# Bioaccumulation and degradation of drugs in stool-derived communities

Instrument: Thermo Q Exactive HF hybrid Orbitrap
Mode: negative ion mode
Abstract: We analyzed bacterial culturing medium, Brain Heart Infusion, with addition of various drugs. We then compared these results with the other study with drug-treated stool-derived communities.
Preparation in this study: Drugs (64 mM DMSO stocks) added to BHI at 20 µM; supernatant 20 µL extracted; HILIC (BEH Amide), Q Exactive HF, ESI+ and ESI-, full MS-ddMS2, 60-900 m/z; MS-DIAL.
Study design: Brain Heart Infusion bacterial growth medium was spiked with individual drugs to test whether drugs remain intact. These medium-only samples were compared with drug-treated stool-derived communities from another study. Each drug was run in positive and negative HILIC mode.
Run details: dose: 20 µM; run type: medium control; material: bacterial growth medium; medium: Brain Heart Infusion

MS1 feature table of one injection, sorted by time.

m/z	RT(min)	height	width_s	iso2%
295.112	2.15	9.1e5	3	-
526.234	2.15	3.6e5	3	-
317.135	2.15	2.4e5	3	-
362.209	2.15	1.9e5	2	-
195.113	2.15	1.7e5	2	-
602.287	2.15	1.6e5	2	-
302.151	2.16	6.6e5	2	-
344.146	2.16	8.5e5	3	-
296.100	2.16	6.3e5	2	-
424.184	2.16	5.2e5	2	-
477.272	2.16	2.7e5	2	-
333.029	2.16	2.7e5	2	-
215.140	2.16	2.2e5	3	-
536.262	2.16	2.2e5	2	-
439.209	2.16	2.1e5	3	-
383.194	2.16	2.0e5	8	-
367.163	2.16	1.8e5	2	-
280.083	2.16	1.6e5	2	-
560.321	2.16	1.3e5	3	-
437.277	2.17	1.1e6	5	-
360.195	2.17	5.7e5	4	-
603.266	2.17	3.0e5	2	-
233.115	2.17	2.9e5	2	-
552.268	2.17	2.4e5	2	-
579.352	2.17	2.2e5	2	-
470.215	2.17	1.6e5	3	-
331.081	2.17	1.4e5	3	-
116.071	2.18	7.5e5	16	-
522.330	2.18	2.6e5	3	-
128.959	2.18	1.7e5	15	-
431.230	2.18	1.6e5	5	-
151.060	2.18	5.6e5	3	-
197.066	2.18	3.8e5	3	-
219.089	2.18	2.5e5	2	-
193.815	2.19	8.9e5	5	-
215.868	2.19	4.8e5	1	-
228.088	2.19	3.5e5	2	-
256.822	2.19	3.4e5	2	-
253.827	2.19	3.1e5	2	-
258.819	2.19	2.7e5	2	-
546.244	2.19	2.6e5	2	-
151.039	2.19	2.4e5	2	-
180.899	2.19	1.5e5	2	-
209.833	2.20	4.9e5	2	-
486.203	2.20	4.6e5	2	-
125.872	2.20	3.3e5	2	-
133.015	2.20	3.3e5	2	-
257.151	2.20	2.9e5	1	-
219.845	2.20	2.5e5	2	-
419.171	2.20	2.1e5	2	-
261.813	2.20	2.1e5	2	-
397.246	2.20	2.0e5	6	-
401.204	2.20	1.9e5	3	-
160.832	2.20	1.7e5	2	-
299.866	2.20	1.7e5	2	-
246.044	2.20	1.5e5	1	-
350.185	2.20	1.3e6	4	33
180.066	2.20	1.1e6	2	-
230.114	2.20	9.8e5	3	-
380.196	2.20	9.0e5	2	-
227.104	2.20	8.9e5	3	-
227.049	2.20	8.2e5	2	-
545.283	2.20	7.2e5	2	-
259.049	2.20	7.1e5	2	-
344.219	2.20	5.7e5	4	-
360.133	2.20	4.9e5	2	-
98.798	2.20	4.6e5	2	-
205.073	2.20	4.3e5	2	-
426.236	2.20	4.3e5	2	-
290.104	2.20	4.2e5	2	-
221.024	2.20	4.1e5	4	-
221.903	2.20	4.0e5	2	-
201.088	2.20	3.8e5	3	-
239.044	2.20	3.8e5	3	-
98.800	2.20	3.7e5	2	-
473.254	2.20	3.6e5	2	-
192.033	2.20	3.6e5	2	-
330.167	2.20	3.3e5	5	-
214.072	2.20	3.0e5	7	-
435.238	2.20	2.8e5	2	-
289.141	2.20	2.7e5	5	-
250.039	2.20	2.6e5	2	-
315.156	2.20	2.5e5	4	-
174.839	2.20	2.5e5	4	-
382.193	2.20	2.3e5	2	-
293.091	2.20	2.3e5	3	-
491.215	2.20	2.1e5	2	-
394.158	2.20	2.1e5	2	-
295.052	2.20	2.0e5	2	-
407.207	2.20	2.0e5	2	-
185.031	2.20	1.9e5	4	-
160.852	2.20	1.9e5	4	-
359.146	2.20	1.8e5	3	-
127.869	2.20	1.8e5	3	-
512.273	2.20	1.8e5	1	-
459.320	2.20	1.7e5	2	-
498.258	2.20	1.7e5	5	-
134.865	2.20	1.6e5	6	-
475.255	2.20	1.4e5	5	-
256.119	2.21	1.4e6	2	-
